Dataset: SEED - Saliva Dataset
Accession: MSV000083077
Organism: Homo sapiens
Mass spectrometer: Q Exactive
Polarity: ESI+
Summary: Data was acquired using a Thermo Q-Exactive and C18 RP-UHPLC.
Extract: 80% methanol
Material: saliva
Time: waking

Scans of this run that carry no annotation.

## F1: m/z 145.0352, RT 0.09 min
56.965:5 84.960:100 85.963:3 97.008:7 99.044:3 102.970:25 120.981:16 121.966:7 122.019:79

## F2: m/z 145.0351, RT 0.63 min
56.965:7 71.049:4 72.081:2 84.960:100 85.028:3 85.065:2 85.963:3 97.007:8 99.044:4 100.076:3 100.112:7 102.970:30 120.981:16 121.966:7 122.019:95 128.107:3

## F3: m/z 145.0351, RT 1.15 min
56.965:5 71.049:2 84.960:100 85.963:2 97.008:7 99.044:3 102.970:25 120.981:15 121.966:5 122.019:87

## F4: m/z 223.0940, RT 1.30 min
57.943:5 113.964:9 133.169:8 137.964:7 155.975:100 156.982:36 159.946:6 159.969:12 174.993:14 175.037:6 176.981:9 177.956:52 199.997:14 200.972:64 223.093:68

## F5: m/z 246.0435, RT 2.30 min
56.965:15 86.096:10 169.017:3 177.022:37 187.028:2 195.033:22 197.048:9 205.017:3 215.059:9 223.028:77 241.038:100 246.042:2

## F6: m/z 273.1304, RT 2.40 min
70.065:2 84.960:3 232.928:18 239.220:2 250.938:13 273.131:100

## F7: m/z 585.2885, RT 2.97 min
70.065:34 333.819:8 395.215:8 585.288:100

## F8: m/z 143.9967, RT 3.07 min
56.965:9 70.013:6 79.018:46 84.960:100 88.023:38 97.008:6 97.029:3 102.970:28 116.002:3 120.024:8 120.981:15 121.966:6 122.019:40 134.012:3

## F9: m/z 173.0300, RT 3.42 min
89.940:4 90.903:3 99.003:9 122.019:60 125.961:8 130.966:10 132.003:18 148.977:26 149.940:9 150.014:100

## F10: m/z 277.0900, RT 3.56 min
105.070:4 107.085:6 154.073:4 207.033:22 213.924:6 225.044:9 231.061:100 232.063:4 254.076:34 257.999:4 274.857:4

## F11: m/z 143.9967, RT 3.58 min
56.965:16 70.013:11 79.018:95 81.014:2 84.960:100 88.023:73 90.019:3 97.008:5 97.028:4 102.970:28 120.024:9 120.981:15 121.966:9 122.019:44 134.012:4 143.997:2

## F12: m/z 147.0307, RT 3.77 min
64.928:6 64.955:3 69.034:2 83.013:3 83.049:3 84.081:2 84.960:19 88.952:10 97.008:10 102.970:5 104.876:2 105.954:3 122.019:13 122.970:3 123.022:5 123.964:51 124.015:100 139.081:2 142.025:11 147.032:3

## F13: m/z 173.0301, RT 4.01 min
99.003:12 107.950:3 113.059:3 122.019:62 125.961:5 130.966:8 131.930:3 132.004:19 148.977:19 149.940:7 150.014:100

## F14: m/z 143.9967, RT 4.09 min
56.965:16 70.013:13 79.018:100 81.014:2 84.960:61 88.023:69 97.008:4 97.028:4 102.970:18 120.023:5 120.981:10 121.966:7 122.019:28 134.012:3

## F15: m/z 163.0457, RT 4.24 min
56.965:9 80.945:10 84.960:45 98.956:2 100.024:10 102.970:13 105.033:69 113.964:3 116.966:34 120.981:4 122.019:3 134.012:3 138.033:3 139.982:57 140.030:100 140.983:2 163.046:47

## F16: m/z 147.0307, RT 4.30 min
64.928:9 64.955:2 69.034:4 83.013:2 84.960:14 86.956:3 87.956:3 88.953:4 92.018:3 97.008:4 102.970:3 102.989:3 105.070:5 105.954:2 119.085:4 120.981:3 121.966:3 122.019:14 123.022:5 123.964:72 124.015:100 138.864:2 142.025:14

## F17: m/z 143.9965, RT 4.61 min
56.965:15 62.929:6 70.013:12 79.018:100 84.960:55 88.023:74 97.028:5 102.970:15 103.956:3 120.024:3 120.981:7 121.966:34 122.019:24 134.012:3

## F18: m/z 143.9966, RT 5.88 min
56.965:14 62.929:4 70.013:13 79.018:100 84.960:17 88.023:70 97.028:4 102.970:5 103.955:3 120.981:3 121.966:29 122.019:7

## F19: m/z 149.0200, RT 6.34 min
58.899:8 67.935:71 74.912:8 78.969:8 86.006:9 95.012:13 105.033:100 122.019:22 123.964:10 126.972:60 140.951:39 144.982:33 149.023:93

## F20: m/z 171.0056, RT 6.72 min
72.045:2 90.903:17 99.003:12 107.950:3 122.019:64 125.028:2 125.962:3 130.966:4 131.930:14 132.003:17 148.977:14 149.940:45 150.014:100 155.975:4

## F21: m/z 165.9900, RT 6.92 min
84.960:100 102.970:28 120.981:15 124.087:8 125.082:3 125.986:3 142.967:7 143.997:7

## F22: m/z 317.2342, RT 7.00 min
106.065:3 118.065:7 150.128:3 188.143:100 189.147:5 202.159:42 260.164:18 270.907:3 317.234:10

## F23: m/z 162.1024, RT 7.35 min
84.960:22 105.033:44 116.972:13 117.980:14 132.967:7 137.129:6 162.102:100

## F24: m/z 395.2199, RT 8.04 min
115.964:13 116.972:46 116.984:11 131.000:13 137.896:7 145.016:15 157.016:14 158.995:15 170.995:15 171.032:8 173.011:66 174.990:92 177.006:47 181.052:12 187.026:14 189.006:71 191.021:28 195.068:10 199.026:14 203.022:28 204.111:7 209.083:10 247.008:7 313.167:31 331.177:100 349.188:46 354.195:10 361.074:7

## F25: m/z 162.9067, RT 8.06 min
80.931:5 105.033:100 116.972:6 117.980:8 119.955:6 122.071:13 123.078:6

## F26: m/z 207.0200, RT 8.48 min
84.960:4 115.964:100 116.973:5 133.975:47 142.975:2 155.975:3 156.991:8 165.114:5 165.991:7 184.002:15

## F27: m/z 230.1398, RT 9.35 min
68.898:6 75.071:5 77.007:6 95.008:6 103.094:6 118.949:10 120.965:12 121.973:33 136.960:6 148.087:20 161.974:6 165.963:37 184.889:34 189.114:6 230.142:100

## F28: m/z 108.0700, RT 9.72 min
55.005:8 68.050:10 80.049:10 108.069:100

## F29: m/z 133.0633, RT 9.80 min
65.026:21 66.034:4 86.097:7 88.004:7 89.002:100 90.001:6 92.037:5 93.045:4 97.010:9 98.007:67 99.006:23 106.053:6 110.015:4 112.018:4 117.960:30 118.968:6 123.965:5 133.063:79

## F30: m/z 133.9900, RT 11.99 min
51.941:3 60.958:3 64.928:8 80.995:3 84.960:11 89.002:30 90.001:100 90.020:17 91.000:34 92.949:3 98.007:25 99.006:84 100.006:23 101.011:15 102.010:10 108.011:5 110.016:4 113.017:3 113.964:5 117.959:10 118.959:5 119.957:25 120.957:7 120.966:5 121.956:7 121.966:13 123.964:9 131.974:3

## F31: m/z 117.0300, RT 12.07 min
56.050:3 56.965:7 58.066:4 59.073:6 67.935:19 68.935:2 70.065:11 70.942:2 72.081:2 72.937:14 74.938:5 76.933:5 77.999:2 85.946:2 87.004:42 90.948:8 92.948:3 94.012:33 94.943:2 96.009:7 101.060:3 103.017:5 108.958:2 111.968:10 113.964:100 114.965:3

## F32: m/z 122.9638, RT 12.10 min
56.965:30 70.013:17 79.018:100 88.023:36

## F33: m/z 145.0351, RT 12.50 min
56.965:5 62.929:7 84.960:100 85.963:3 97.008:5 99.044:4 102.970:27 103.956:5 116.972:7 118.967:5 120.981:15 121.966:46 122.019:72 126.972:3 134.013:3
